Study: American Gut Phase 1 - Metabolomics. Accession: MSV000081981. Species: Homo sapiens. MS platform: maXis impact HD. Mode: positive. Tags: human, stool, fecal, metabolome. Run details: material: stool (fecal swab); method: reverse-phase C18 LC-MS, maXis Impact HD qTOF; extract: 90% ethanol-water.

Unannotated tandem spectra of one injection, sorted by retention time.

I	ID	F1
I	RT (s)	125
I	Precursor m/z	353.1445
87.0567 6;
91.0578 6;
106.0663 30;
107.0700 7;
121.0813 8;
123.0000 12;
123.1190 8;
132.0445 25;
144.0663 8;
148.0771 34;
150.0925 69;
166.0812 6;
176.0688 20;
177.1032 7;
178.0865 24;
179.0921 8;
192.0629 6;
193.0940 30;
194.1046 19;
195.1141 100;
196.0867 6;
196.1204 10;
209.1426 6;
210.9924 8;
221.0894 13;
247.9304 8;
259.0476 9;
264.0962 30;
265.0936 8;
284.0285 6;
292.0928 20;
306.8690 6;
317.0951 13;
318.1340 7;
331.0995 9;
336.1258 7

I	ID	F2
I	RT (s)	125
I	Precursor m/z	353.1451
89.0708 4;
106.0658 20;
120.0816 5;
133.0633 3;
148.0775 11;
150.0928 37;
176.0717 5;
178.0872 19;
179.0913 3;
193.0418 2;
193.0983 22;
194.1024 4;
195.1143 100;
196.1189 7;
221.0910 4;
244.9424 2;
248.1019 3;
264.0985 14;
265.0907 4;
292.0946 7;
330.8250 2;
353.1465 3

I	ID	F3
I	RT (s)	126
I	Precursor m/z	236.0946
87.0423 11;
89.0216 6;
104.0729 19;
119.0040 6;
120.0905 7;
128.0507 17;
130.9966 8;
146.0630 24;
155.9735 7;
164.0705 8;
169.9299 5;
171.0672 7;
174.0598 100;
176.0538 7;
183.9176 9;
186.0242 7;
188.0545 10;
191.0214 7;
192.0763 9;
194.1397 7;
197.0080 7;
207.1076 9;
231.9407 7;
236.0947 28

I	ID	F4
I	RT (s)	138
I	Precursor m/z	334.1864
144.1049 9;
150.0891 9;
161.0663 9;
166.1245 65;
175.0812 12;
178.0849 7;
178.1264 8;
180.1400 9;
192.1359 7;
196.1337 19;
208.1360 12;
209.0227 9;
220.1103 6;
228.2016 9;
243.0758 9;
249.8665 7;
255.0577 10;
262.1420 16;
263.0860 8;
263.1519 6;
265.9398 7;
270.1512 8;
280.1548 10;
298.1706 21;
312.0855 11;
314.9354 8;
315.1872 8;
316.1373 8;
316.1772 91;
316.9117 6;
317.1747 27;
334.1885 100

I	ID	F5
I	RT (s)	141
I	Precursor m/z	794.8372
172.1323 100;
173.1370 23;
174.1382 6;
271.0315 7;
275.0335 8;
295.9454 6;
382.0421 8;
382.9775 7;
394.0692 9;
409.8230 7;
441.8025 7;
484.6663 10;
487.9141 7;
498.8362 9;
504.8542 8;
510.7878 8;
510.8503 7;
529.8903 9;
540.8293 7;
549.6311 8;
560.8297 7;
566.8337 7;
587.2942 7;
587.8566 7;
602.8446 11;
608.3449 8;
626.7705 9;
634.7881 7;
651.3670 7;
656.7839 7;
729.9381 11;
730.8993 13;
731.8821 12;
766.8078 9;
791.4028 21;
794.8381 90

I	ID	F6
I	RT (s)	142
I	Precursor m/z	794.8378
166.8663 9;
172.1323 26;
173.1376 6;
317.9350 4;
328.9309 4;
374.9815 9;
411.8296 5;
447.9619 5;
467.7728 5;
476.3277 5;
499.9506 4;
501.8809 4;
503.8101 8;
512.8189 4;
517.7867 5;
518.8275 4;
528.8781 11;
529.8727 6;
584.8310 4;
601.8743 8;
615.9464 4;
620.8539 5;
626.7690 5;
634.7858 5;
652.7925 37;
679.9169 4;
686.7558 7;
688.8204 4;
726.8488 5;
730.8903 12;
731.3826 9;
731.8779 6;
787.8502 6;
788.8287 6;
791.3932 5;
794.8420 100

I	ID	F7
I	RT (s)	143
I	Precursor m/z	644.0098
143.0697 13;
185.0829 6;
233.9848 7;
241.1006 6;
265.0441 9;
279.1388 8;
308.1050 5;
322.1189 11;
331.1497 6;
361.2331 5;
373.2236 5;
399.7380 15;
515.3339 10;
518.0007 8;
539.9996 5;
558.0135 6;
602.0157 6;
625.3256 6;
641.0012 7;
641.9921 9;
644.0144 100

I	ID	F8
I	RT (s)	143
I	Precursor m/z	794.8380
113.0013 4;
154.1227 4;
166.8696 7;
172.1331 23;
283.9163 4;
302.9656 6;
328.9281 5;
355.8409 4;
374.9834 8;
384.8987 4;
408.8525 7;
411.8358 4;
422.8488 6;
425.8393 4;
466.8120 4;
467.7943 6;
480.8191 4;
524.8816 6;
528.8079 4;
528.8734 9;
551.7161 4;
558.9260 5;
580.8589 4;
584.8398 9;
587.7329 4;
626.7902 4;
652.7910 25;
657.8735 5;
657.9312 4;
664.3260 4;
682.7708 4;
725.8312 6;
730.8792 24;
731.3786 5;
731.8768 6;
794.8339 100

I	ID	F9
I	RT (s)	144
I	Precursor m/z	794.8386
166.8667 15;
172.1351 21;
176.0385 5;
281.9436 5;
322.9292 5;
369.9291 5;
371.8189 6;
386.9093 7;
425.8446 9;
431.0146 5;
435.3607 5;
441.8739 5;
492.8185 5;
492.9518 6;
520.8329 5;
528.8769 15;
529.8762 6;
549.3804 7;
551.7083 5;
584.8331 9;
599.8566 6;
605.7500 8;
620.8549 8;
634.7896 10;
645.7631 6;
652.7101 6;
652.7933 39;
653.7908 8;
657.8453 7;
664.3522 11;
725.8566 10;
730.8723 14;
730.9113 10;
731.3634 8;
743.8585 12;
794.8396 100

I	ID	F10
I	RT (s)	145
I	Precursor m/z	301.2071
89.0604 41;
133.0855 35;
134.0888 6;
154.1227 3;
161.0683 4;
177.1116 20;
195.1218 4;
239.1451 3;
268.1525 2;
283.1751 100;
284.1795 14;
285.1790 3;
286.1657 5

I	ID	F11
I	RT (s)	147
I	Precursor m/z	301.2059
89.0599 29;
133.0858 22;
134.0923 3;
177.1112 9;
178.1160 2;
195.1254 2;
239.1461 2;
283.1755 100;
284.1781 12;
285.1768 2

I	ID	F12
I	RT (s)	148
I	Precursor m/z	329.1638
89.0608 6;
103.0399 75;
103.0765 22;
104.0419 10;
115.0217 5;
116.0682 3;
119.0678 4;
123.1188 5;
124.9907 5;
131.0679 4;
133.0957 4;
147.0661 20;
156.0378 3;
156.0641 4;
162.0058 4;
191.0898 25;
192.1022 3;
207.1238 7;
209.0974 8;
218.0839 3;
225.0940 6;
235.0901 4;
235.1265 16;
237.0997 4;
259.1140 6;
265.1285 100;
266.1305 11;
266.9986 4;
275.1099 7;
282.1777 3;
297.1603 4;
311.0950 4;
311.1358 58;
312.1368 13;
327.1109 4;
329.1607 3

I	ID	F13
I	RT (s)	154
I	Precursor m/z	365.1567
75.0243 1;
103.0172 1;
104.0161 1;
114.0394 1;
115.0507 2;
149.0955 1;
163.0276 2;
164.8103 1;
168.0669 1;
182.0813 7;
191.0672 2;
195.1284 1;
196.1229 1;
205.1345 1;
206.9521 2;
209.0912 1;
211.0437 1;
224.1054 1;
225.0161 1;
231.0932 1;
246.0599 1;
251.0752 2;
257.1394 2;
259.0530 1;
275.1587 2;
276.1335 1;
315.8893 1;
317.0166 2;
320.1428 2;
321.1215 1;
346.1338 1;
347.1150 1;
349.0673 1;
359.2269 2;
363.1631 30;
365.1562 100

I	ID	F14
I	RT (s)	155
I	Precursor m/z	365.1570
305.1576 8;
306.1569 3;
363.1624 100;
365.1585 28

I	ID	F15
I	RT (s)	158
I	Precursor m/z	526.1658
106.0663 50;
115.0882 8;
120.0485 8;
133.0979 17;
147.0966 8;
150.1758 8;
151.0878 13;
174.0589 28;
189.0746 16;
191.0846 23;
201.0633 9;
209.0885 12;
220.1077 16;
221.1105 9;
227.1181 11;
248.0994 12;
264.1139 13;
287.0817 9;
290.1047 8;
292.0888 14;
292.1316 25;
307.1124 30;
324.1394 100;
325.1387 40;
326.1342 11;
333.0913 14;
350.1094 10;
378.1703 8;
410.1865 10;
438.1806 20;
454.2151 14;
482.1660 30;
482.2055 41;
508.1526 14;
509.1464 10;
526.1592 20

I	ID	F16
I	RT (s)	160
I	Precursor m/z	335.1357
85.8721 2;
91.0561 3;
115.0512 40;
132.0446 3;
132.0793 6;
150.0923 81;
151.0967 6;
160.0704 2;
175.0866 3;
176.0705 4;
178.0869 29;
179.0920 3;
180.0905 3;
221.0920 100;
222.0979 9;
255.0451 2;
275.0843 2;
333.1455 2

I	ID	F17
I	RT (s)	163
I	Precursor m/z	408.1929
106.0644 3;
174.0590 4;
191.0885 3;
220.1068 3;
307.1101 5;
324.1392 11;
349.1836 51;
350.1163 4;
350.1864 8;
408.1931 100

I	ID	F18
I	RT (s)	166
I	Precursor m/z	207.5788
84.0698 2;
84.0773 3;
113.1074 72;
114.1121 4;
154.0667 5;
163.1847 2;
164.0488 18;
170.0720 100;
171.0271 26;
172.0270 2;
173.0244 3;
189.1238 3;
190.0849 6;
193.0556 3;
196.0157 3;
197.0278 7;
198.0383 20;
198.0761 2;
199.0200 7;
200.0190 2

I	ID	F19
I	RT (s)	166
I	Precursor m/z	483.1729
89.0709 2;
106.0658 28;
128.0539 14;
132.0445 3;
132.0814 4;
134.0609 4;
146.0635 2;
147.0925 7;
151.0872 5;
160.0430 11;
174.0587 28;
175.0636 2;
175.0870 15;
189.0697 10;
191.0855 18;
216.0844 4;
218.0937 2;
220.1093 8;
248.1030 13;
249.1061 3;
261.1066 5;
262.0929 3;
264.0996 7;
279.1177 6;
292.0918 5;
304.1110 2;
307.1119 22;
308.1151 5;
324.1381 100;
325.1404 21;
326.1339 6;
350.1182 17;
410.1864 6;
438.1820 16;
439.1862 3;
483.1739 23

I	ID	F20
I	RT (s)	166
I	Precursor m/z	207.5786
83.9985 3;
84.0808 8;
105.0396 2;
111.0949 6;
113.1087 75;
114.1100 7;
125.9854 2;
127.0542 2;
128.0618 3;
143.9972 2;
145.0699 2;
150.0687 3;
153.0850 3;
154.0668 6;
164.0508 17;
165.0549 4;
166.0655 3;
170.0728 100;
171.0267 30;
171.7855 2;
172.0284 7;
180.0870 2;
189.1290 4;
190.0859 4;
194.0626 4;
197.0289 3;
198.0352 24;
199.0217 4;
200.0283 3

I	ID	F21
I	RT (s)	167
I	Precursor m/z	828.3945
172.0975 2;
226.0322 4;
237.1014 3;
269.0746 27;
270.0781 5;
295.0900 5;
414.1489 100;
415.1521 26;
416.1479 7

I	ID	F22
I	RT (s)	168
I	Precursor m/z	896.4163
128.0530 2;
174.0579 10;
175.0857 5;
191.0850 5;
220.1065 6;
248.1026 4;
261.1012 2;
264.0979 3;
279.1153 4;
292.0948 2;
307.1121 10;
324.1377 52;
325.1400 9;
326.1337 2;
350.1186 9;
351.1195 2;
410.1865 3;
414.1463 3;
438.1820 6;
482.1705 100;
483.1725 27;
484.1679 7

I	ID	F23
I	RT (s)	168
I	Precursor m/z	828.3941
172.0984 4;
226.0318 4;
236.0922 3;
237.1034 2;
269.0748 35;
270.0768 5;
271.0731 2;
295.0905 7;
414.1483 100;
415.1519 29;
416.1491 9

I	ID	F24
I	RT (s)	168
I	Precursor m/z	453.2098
393.2094 12;
394.2133 3;
451.2155 100;
453.2108 23

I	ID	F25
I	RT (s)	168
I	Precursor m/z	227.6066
89.0632 4;
100.9897 5;
107.0865 5;
117.0389 8;
126.0446 7;
139.0522 21;
145.0168 22;
152.0614 8;
155.1056 4;
161.0113 7;
161.0665 42;
163.0291 30;
171.0436 4;
174.0725 21;
181.0388 6;
183.0786 61;
189.0452 24;
196.0883 6;
204.0867 7;
205.0919 100;
207.0536 44;
208.0616 5;
225.0699 5;
226.0343 6

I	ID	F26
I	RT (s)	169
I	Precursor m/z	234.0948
89.0617 4;
117.0250 3;
123.0392 3;
126.0486 4;
133.0176 3;
138.0324 7;
139.0557 3;
146.0421 3;
147.0399 7;
148.0406 3;
148.0580 7;
155.1466 3;
159.0314 5;
159.0509 4;
160.0449 20;
161.0637 27;
162.0634 4;
163.0649 3;
168.0533 10;
170.0565 3;
174.0720 6;
176.9911 3;
177.0609 3;
178.9956 4;
181.0636 6;
183.0782 12;
184.9557 3;
185.9219 3;
195.1182 4;
204.0723 3;
205.0147 5;
205.0938 23;
208.0600 3;
212.0780 7;
221.9971 3;
234.0942 100

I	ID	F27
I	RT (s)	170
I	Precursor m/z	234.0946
113.0631 5;
116.0239 9;
116.9619 6;
133.0183 5;
134.0234 7;
139.0528 7;
145.0179 5;
147.0372 6;
149.0174 7;
152.0606 18;
155.9852 7;
158.9264 5;
159.0446 8;
160.9893 10;
161.0147 5;
161.0675 28;
163.0971 6;
164.0290 5;
168.0594 11;
173.9383 4;
174.0770 16;
181.0365 17;
181.1216 5;
184.0733 7;
189.0472 10;
190.0672 7;
191.0598 9;
196.0880 18;
199.1019 6;
203.0246 6;
205.0391 5;
205.0926 19;
221.0636 6;
234.0964 100

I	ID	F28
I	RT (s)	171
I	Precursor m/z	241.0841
126.0456 6;
132.0474 5;
145.8271 6;
146.0435 21;
147.8457 5;
150.0393 4;
153.0232 4;
154.9839 5;
155.0457 10;
159.0503 9;
161.0717 6;
163.0297 3;
168.0568 30;
174.0689 5;
177.0447 6;
181.0648 24;
183.1706 4;
184.0694 5;
190.0708 5;
191.0687 6;
195.0605 6;
199.1212 4;
203.0768 18;
205.1187 3;
212.0826 24;
218.0822 9;
241.0864 100

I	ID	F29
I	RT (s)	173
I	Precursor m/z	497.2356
153.1307 1;
208.0002 1;
249.1229 1;
250.1250 1;
277.1015 1;
288.0108 1;
364.1519 1;
400.6903 1;
453.2051 1;
467.1966 1;
495.2248 2;
497.2357 100

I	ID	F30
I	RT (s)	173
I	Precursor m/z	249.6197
89.0613 5;
117.0390 6;
139.0516 9;
145.0174 15;
152.0580 5;
161.0661 30;
163.0277 16;
174.0736 6;
181.0383 6;
183.0778 19;
189.0432 22;
196.0866 11;
205.0925 28;
207.0547 33;
208.0593 7;
218.1045 6;
227.1043 100;
233.0716 36

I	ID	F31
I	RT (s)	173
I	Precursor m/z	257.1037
89.0607 19;
125.0196 8;
126.0264 9;
128.0298 8;
135.0290 12;
138.0321 37;
139.0367 6;
146.0393 21;
147.0387 79;
147.9804 6;
148.0383 15;
160.0467 31;
160.9916 10;
161.0435 11;
169.0523 6;
174.8733 6;
176.9858 10;
179.0017 18;
181.0624 10;
182.0605 28;
204.0752 28;
205.0139 59;
208.0164 6;
211.0801 6;
222.0192 10;
226.0836 8;
233.0453 6;
234.0903 6;
235.0900 14;
247.0308 7;
248.0293 7;
249.0429 45;
250.0428 8;
251.0454 9;
257.1019 100

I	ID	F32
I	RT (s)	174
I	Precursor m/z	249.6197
89.0605 7;
126.0433 5;
139.0536 12;
143.0012 4;
145.0173 13;
160.0573 3;
161.0659 21;
163.0266 18;
174.0737 4;
181.0385 5;
183.0773 30;
187.0320 5;
189.0434 18;
190.0446 4;
196.0878 9;
205.0919 31;
207.0545 31;
225.0644 3;
227.1049 100;
228.1075 6;
233.0706 40;
234.0682 3

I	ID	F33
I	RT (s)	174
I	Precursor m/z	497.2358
437.2372 7;
438.2378 4;
495.2403 85;
497.2368 100

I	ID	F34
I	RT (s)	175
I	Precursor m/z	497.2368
437.2368 12;
438.2383 2;
495.2416 100;
497.2371 21

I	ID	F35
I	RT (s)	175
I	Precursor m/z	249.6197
89.0610 11;
116.8474 4;
126.0454 5;
139.0508 12;
145.0182 21;
152.0598 5;
161.0661 35;
163.0295 19;
174.0744 22;
183.0791 28;
189.0436 19;
196.0861 13;
205.0938 23;
207.0542 35;
215.0670 5;
218.0983 12;
225.0609 6;
227.1062 100;
233.0692 35;
234.0714 6;
248.1083 4

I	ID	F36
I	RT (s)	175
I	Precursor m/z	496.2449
437.2357 39;
438.2397 7;
496.2451 100

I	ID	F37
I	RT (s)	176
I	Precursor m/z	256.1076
99.9857 5;
134.0307 6;
137.0332 6;
138.0305 5;
139.0461 6;
146.0160 6;
146.0371 9;
147.0397 17;
152.0647 12;
154.0550 5;
159.0266 5;
159.0520 10;
160.0485 6;
161.0648 28;
168.0534 10;
174.0734 11;
181.0387 5;
183.0769 23;
193.0132 4;
196.0936 7;
203.0721 5;
205.0154 15;
205.0925 21;
214.0832 6;
221.0403 4;
225.0817 8;
226.0880 5;
227.0986 11;
231.0354 4;
233.0656 6;
234.0915 6;
235.0979 5;
239.1452 5;
248.0329 6;
249.0455 5;
256.1074 100

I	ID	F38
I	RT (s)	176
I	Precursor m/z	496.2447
437.2355 46;
438.2409 9;
439.2413 3;
496.2463 100

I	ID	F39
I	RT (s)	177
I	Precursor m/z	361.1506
115.0498 2;
135.0650 2;
143.0557 2;
143.0811 100;
144.0856 9;
148.0779 6;
149.0714 10;
150.0696 2;
176.0715 2;
181.0722 3;
212.0369 7;
219.0817 3;
312.0949 2;
327.1207 5;
361.1493 2

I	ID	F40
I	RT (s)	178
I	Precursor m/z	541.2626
86.0933 1;
89.0633 1;
106.0669 1;
161.0446 1;
174.0627 1;
189.0704 1;
205.0939 1;
271.1381 1;
333.0941 1;
348.1320 1;
368.0869 1;
378.0023 1;
476.3705 1;
496.1487 1;
497.2296 1;
533.1984 1;
539.1714 1;
539.2654 1;
541.2624 100
